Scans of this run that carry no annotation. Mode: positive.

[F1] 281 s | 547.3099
160.0780,0.04  199.1323,0.06  431.1761,0.03  544.2910,0.02  544.3943,0.08  545.3931,0.02  547.3083,1.00

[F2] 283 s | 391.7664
81.0688,0.21  149.0217,0.15  229.1438,1.00  230.1448,0.18  231.1474,0.11

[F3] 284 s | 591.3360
83.0855,0.02  109.1019,0.02  199.1329,0.06  215.1287,0.04  588.3318,0.02  589.3185,0.01  591.3358,1.00

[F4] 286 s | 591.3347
177.1107,0.04  185.1170,0.06  199.1319,0.23  200.1352,0.04  215.1273,0.04  591.3376,1.00

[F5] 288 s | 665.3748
90.9759,0.05  590.3284,0.05  622.0310,0.12  661.8662,0.14  665.3713,1.00

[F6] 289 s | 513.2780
121.0739,0.04  133.0839,0.06  149.0217,0.05  199.1377,0.04  215.1279,0.27  259.1524,0.05  467.1942,0.04  468.1987,0.06  511.1830,1.00  513.2812,0.14

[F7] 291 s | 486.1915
137.1315,0.28  149.0230,1.00  154.1575,0.10  166.0480,0.18  171.0049,0.23  259.0140,0.12  352.0126,0.12  370.0205,0.12  388.0340,0.23  486.1901,0.17

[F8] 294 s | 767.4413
89.0599,0.02  133.0853,0.02  155.1029,0.01  199.1337,0.07  215.1270,0.12  216.1310,0.02  764.4702,0.01  765.4203,0.03  767.4391,1.00

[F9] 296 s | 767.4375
121.0761,0.04  133.0870,0.07  199.1322,0.20  215.1310,0.15  351.2015,0.07  352.2138,0.04  767.4414,1.00

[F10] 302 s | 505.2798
199.1326,0.41  503.2118,0.07  505.2801,1.00

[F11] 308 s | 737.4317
213.1448,0.08  413.1640,0.02  735.4237,0.04  737.4304,1.00

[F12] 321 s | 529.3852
123.1158,0.18  140.0679,0.07  140.1434,0.65  141.1484,0.06  342.2628,0.36  343.2704,0.12  468.1947,0.06  482.3861,0.55  483.3834,0.17  529.3856,1.00

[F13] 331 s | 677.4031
137.1328,0.08  205.0994,0.11  207.0996,0.06  449.2344,0.09  450.2211,0.06  603.3740,0.05  674.3948,0.16  675.0320,0.08  677.4054,1.00

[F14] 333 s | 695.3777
133.0849,0.05  215.1265,0.05  695.3781,1.00

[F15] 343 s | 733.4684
89.0598,0.02  199.1334,0.02  323.2644,0.12  377.1815,0.05  378.1815,0.02  701.4274,0.02  730.4427,0.07  731.4468,0.04  733.4725,1.00

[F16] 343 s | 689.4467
323.2575,0.09  686.4119,0.03  687.4297,0.04  689.4440,1.00

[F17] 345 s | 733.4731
133.0874,0.03  323.2580,0.13  730.4413,0.05  731.4500,0.07  733.4716,1.00

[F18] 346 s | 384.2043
95.0858,0.05  121.0281,0.09  137.1321,0.18  138.1366,0.06  148.0396,0.15  149.0231,1.00  165.0667,0.06  166.0489,0.15  284.1653,0.14  301.1945,0.06

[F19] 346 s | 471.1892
471.1898,1.00

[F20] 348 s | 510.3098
137.1341,0.05  279.2334,0.04  287.0648,0.07  305.2526,0.04  323.2592,0.18  349.0200,0.05  507.2923,0.06  508.2877,0.10  508.7923,0.06  510.3101,1.00

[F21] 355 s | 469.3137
171.0615,0.07  173.0759,0.05  185.1539,0.03  259.1158,0.38  260.1189,0.04  261.1286,0.05  363.2635,0.02  401.2263,0.03  467.2978,0.48  469.3132,1.00

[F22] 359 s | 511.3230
128.9498,0.02  171.0641,0.03  215.0899,0.07  259.1166,0.10  303.1410,0.03  305.1535,0.02  509.3011,0.04  511.3240,1.00

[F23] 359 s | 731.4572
185.1532,0.05  199.1324,0.02  215.1253,0.02  225.1451,0.04  278.2221,0.02  321.2416,0.02  728.4273,0.04  729.3803,0.03  729.4238,0.06  731.4549,1.00

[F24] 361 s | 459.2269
459.2256,1.00

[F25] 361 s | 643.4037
323.2530,0.05  324.2668,0.03  621.7052,0.03  641.3688,0.09  641.8802,0.05  643.4023,1.00

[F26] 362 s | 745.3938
742.4042,0.01  745.3924,1.00

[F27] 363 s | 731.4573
323.2606,0.06  728.4375,0.08  729.4076,0.06  729.4475,0.09  729.9292,0.05  731.4537,1.00

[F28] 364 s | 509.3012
81.0682,0.04  107.0843,0.04  151.1103,0.04  277.2143,0.09  287.0643,0.06  295.2281,0.12  321.2426,0.04  339.2540,0.09  342.2677,0.04  509.2998,1.00

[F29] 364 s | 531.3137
133.0839,0.04  144.0773,0.03  165.1296,0.06  277.2165,0.09  295.2258,0.09  339.2485,0.03  529.2825,0.03  531.3132,1.00

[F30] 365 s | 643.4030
529.3000,0.29  530.2988,0.05  575.3377,0.05  640.3851,0.09  641.3799,1.00  641.8790,0.62  643.4031,0.54

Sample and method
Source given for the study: Marine Sediment
MS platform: impact
Material: marine reef sediment
Extract: 50% methanol
Method: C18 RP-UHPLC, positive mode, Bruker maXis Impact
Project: SEED Sediment Samples Dec 2018
Keywords: Marine Sediment, Reef, Soil
